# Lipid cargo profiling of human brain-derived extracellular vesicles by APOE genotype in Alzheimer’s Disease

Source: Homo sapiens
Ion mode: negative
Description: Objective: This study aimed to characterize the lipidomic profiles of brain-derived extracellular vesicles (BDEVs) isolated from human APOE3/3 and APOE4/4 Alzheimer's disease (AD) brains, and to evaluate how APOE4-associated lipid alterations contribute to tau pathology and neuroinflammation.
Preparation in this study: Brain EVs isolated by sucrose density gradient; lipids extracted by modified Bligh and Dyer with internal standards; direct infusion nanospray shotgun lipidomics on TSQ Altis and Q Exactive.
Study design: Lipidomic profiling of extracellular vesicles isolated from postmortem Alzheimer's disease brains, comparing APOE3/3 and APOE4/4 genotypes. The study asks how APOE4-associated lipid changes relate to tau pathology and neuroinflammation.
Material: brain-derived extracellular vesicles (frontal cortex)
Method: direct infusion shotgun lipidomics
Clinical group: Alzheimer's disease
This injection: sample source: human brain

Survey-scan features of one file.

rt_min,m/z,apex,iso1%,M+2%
1.58,786.567,1.1e5,-,-
1.58,794.568,8.9e4,-,-
1.58,975.923,8.3e4,-,-
1.58,868.952,7.4e4,-,-
1.58,819.615,6.9e4,-,-
1.58,723.517,6.3e4,-,-
1.58,737.510,6.2e4,-,-
1.58,846.504,5.2e4,-,-
1.58,927.937,5.1e4,-,-
1.58,694.957,4.9e4,-,-
1.59,889.673,1.7e5,-,-
1.59,826.516,1.6e5,-,-
1.59,785.554,1.6e5,-,-
1.59,619.416,1.6e5,-,-
1.59,721.503,1.3e5,-,-
1.59,771.518,1.1e5,-,-
1.59,676.948,1.1e5,-,-
1.59,750.937,1.0e5,-,-
1.59,742.497,1.0e5,-,-
1.59,832.644,8.4e4,-,-
1.59,556.317,8.3e4,-,-
1.59,636.352,6.9e4,-,-
1.59,765.526,6.8e4,-,-
1.59,903.608,6.8e4,-,-
1.59,592.363,6.8e4,-,-
1.60,768.515,1.8e5,-,-
1.60,914.640,1.5e5,-,-
1.60,809.517,1.5e5,-,-
1.60,974.833,1.5e5,-,-
1.60,850.636,1.3e5,-,-
1.60,818.549,1.3e5,-,-
1.60,778.517,1.2e5,51,-
1.60,801.548,1.2e5,-,-
1.60,763.570,1.1e5,-,-
1.60,808.932,1.0e5,-,-
1.60,808.527,9.9e4,-,-
1.60,842.548,8.6e4,-,-
1.60,769.571,8.1e4,-,-
1.60,590.952,7.5e4,-,-
1.60,804.539,7.3e4,-,-
1.60,758.935,7.2e4,-,-
1.60,660.554,6.2e4,-,-
1.60,835.647,6.2e4,-,-
1.60,576.954,1.7e5,-,-
1.60,604.951,1.0e5,-,-
1.60,715.004,9.7e4,-,-
1.60,782.531,8.8e4,-,-
1.60,686.270,8.7e4,-,-
1.60,866.659,8.7e4,-,-
1.60,776.437,8.5e4,-,-
1.60,901.628,8.0e4,-,-
1.60,585.435,7.7e4,-,-
1.60,853.509,7.5e4,-,-
1.60,850.556,7.5e4,-,-
1.60,627.532,6.6e4,-,-
1.60,638.953,6.6e4,-,-
1.60,787.569,5.6e4,-,-
1.60,644.558,5.6e4,-,-
1.62,902.606,1.5e5,-,-
1.62,934.666,1.4e5,-,-
1.62,859.533,1.2e5,-,-
1.62,892.645,1.1e5,-,-
1.62,836.619,9.2e4,78,-
1.62,659.520,9.2e4,-,-
1.62,943.804,8.8e4,-,-
1.62,853.579,8.2e4,-,-
1.62,830.521,7.9e4,-,-
1.62,697.610,7.5e4,-,-
1.62,571.498,7.3e4,-,-
1.62,965.561,5.6e4,-,-
1.62,770.937,5.1e4,-,-
1.63,675.941,1.5e5,-,-
1.63,723.479,1.2e5,-,-
1.63,640.347,1.2e5,-,-
1.63,740.012,1.1e5,-,-
1.63,917.541,1.1e5,-,-
1.63,720.860,8.7e4,-,-
1.63,889.581,8.5e4,-,-
1.63,649.903,8.2e4,-,-
1.63,699.479,8.2e4,-,-
1.63,693.445,6.9e4,-,-
1.63,788.583,6.5e4,-,-
1.63,570.466,6.0e4,-,-
1.63,826.560,5.1e4,-,-
1.65,711.479,1.3e5,-,-
1.65,737.996,1.2e5,-,-
1.65,594.379,8.7e4,-,-
1.65,814.524,7.0e4,-,-
1.65,744.954,6.7e4,-,-
1.65,890.933,5.4e4,-,-
1.65,701.996,5.0e4,-,-
1.66,791.557,1.8e5,-,-
1.66,728.012,1.6e5,-,-
1.66,836.579,1.3e5,-,-
1.66,911.565,1.3e5,-,-
1.66,932.523,1.2e5,-,-
1.66,589.498,1.0e5,-,-
1.66,780.517,9.6e4,-,-
1.66,844.535,9.3e4,-,-
1.66,973.785,9.2e4,-,-
1.66,808.511,8.8e4,-,-
1.66,752.559,8.4e4,-,-
1.66,586.315,8.4e4,-,-
1.66,656.511,8.1e4,-,-
1.66,658.239,7.4e4,-,-
1.66,882.514,7.4e4,-,-
1.66,699.981,7.4e4,-,-
1.66,597.430,7.2e4,-,-
1.66,904.950,7.0e4,-,-
1.66,564.330,6.4e4,-,-
1.66,954.928,6.2e4,-,-
1.66,764.537,6.1e4,-,-
1.66,804.938,5.3e4,-,-
1.67,580.326,9.2e4,-,-
1.67,690.946,8.9e4,-,-
1.67,858.928,8.7e4,-,-
1.67,734.942,6.7e4,-,-
1.67,774.965,6.1e4,-,-
1.67,575.957,5.9e4,-,-
1.67,867.932,5.3e4,-,-
1.67,862.554,1.7e5,-,-
1.67,870.948,1.3e5,-,-
1.67,818.583,1.2e5,-,-
1.67,800.934,8.6e4,-,-
1.67,772.536,8.2e4,-,-
1.67,820.514,7.9e4,-,-
1.67,700.940,7.9e4,-,-
1.67,830.550,7.8e4,-,-
1.67,762.506,7.5e4,-,-
1.67,922.657,7.3e4,-,-
1.67,876.652,7.2e4,-,-
1.67,640.949,6.9e4,-,-
1.67,714.302,5.9e4,-,-
1.67,630.207,5.9e4,-,-
1.67,671.595,5.8e4,-,-
1.67,578.275,5.7e4,-,-
1.67,890.602,4.9e4,-,-
1.68,737.495,1.7e5,-,-
1.68,802.520,1.6e5,-,-
1.68,938.834,1.6e5,-,-
1.68,832.550,1.6e5,-,-
1.68,826.941,1.4e5,-,-
1.68,659.539,1.2e5,-,-
1.68,877.629,1.2e5,-,-
1.68,803.564,1.1e5,-,-
1.68,842.627,9.7e4,-,-
1.68,843.596,9.5e4,-,-
1.68,827.561,7.4e4,-,-
1.68,760.550,6.4e4,-,-
1.68,770.953,6.1e4,-,-
1.68,682.574,5.0e4,-,-
1.69,798.564,1.3e5,-,-
1.69,623.529,4.9e4,-,-
1.72,736.989,7.3e4,-,-
1.72,804.938,5.9e4,-,-
1.72,688.950,5.2e4,-,-
1.72,660.449,4.5e4,-,-
1.72,643.448,4.2e4,-,-
1.72,835.647,4.1e4,-,-
1.73,636.957,5.6e4,-,-
1.73,570.949,3.7e4,-,-
1.78,768.958,5.0e4,-,-
1.78,786.948,2.8e4,-,-
1.78,993.928,2.7e4,-,-
1.79,854.502,6.8e4,-,-
1.79,575.957,5.6e4,-,-
1.79,770.937,5.1e4,-,-
1.79,846.504,4.7e4,-,-
1.79,958.942,4.2e4,-,-
1.79,586.960,3.8e4,-,-
1.79,990.927,2.8e4,-,-
1.79,838.940,2.7e4,-,-
1.80,650.943,6.2e4,-,-
1.80,638.953,4.9e4,-,-
1.80,986.938,3.8e4,-,-
1.80,824.943,3.3e4,-,-
1.80,602.529,2.5e4,-,-
1.81,961.940,6.5e4,-,-
1.81,610.452,4.9e4,-,-
1.81,776.437,4.6e4,-,-
1.81,936.842,4.5e4,-,-
1.83,700.485,5.8e4,-,-
1.83,850.524,5.3e4,-,-
1.83,804.956,4.7e4,-,-
1.85,590.952,6.9e4,-,-
1.85,903.609,5.9e4,-,-
1.85,690.946,5.5e4,-,-
1.86,742.940,1.7e5,-,-
1.86,709.944,1.3e5,-,-
1.86,576.954,1.3e5,-,-
1.86,711.479,1.1e5,-,-
1.86,574.957,9.2e4,-,-
1.86,775.533,8.8e4,-,-
1.86,758.934,7.7e4,-,-
1.86,620.945,7.4e4,-,-
1.86,676.949,7.3e4,-,-
1.86,827.561,7.1e4,-,-
1.86,850.930,6.9e4,-,-
1.86,658.239,6.6e4,-,-
1.86,790.939,6.5e4,-,-
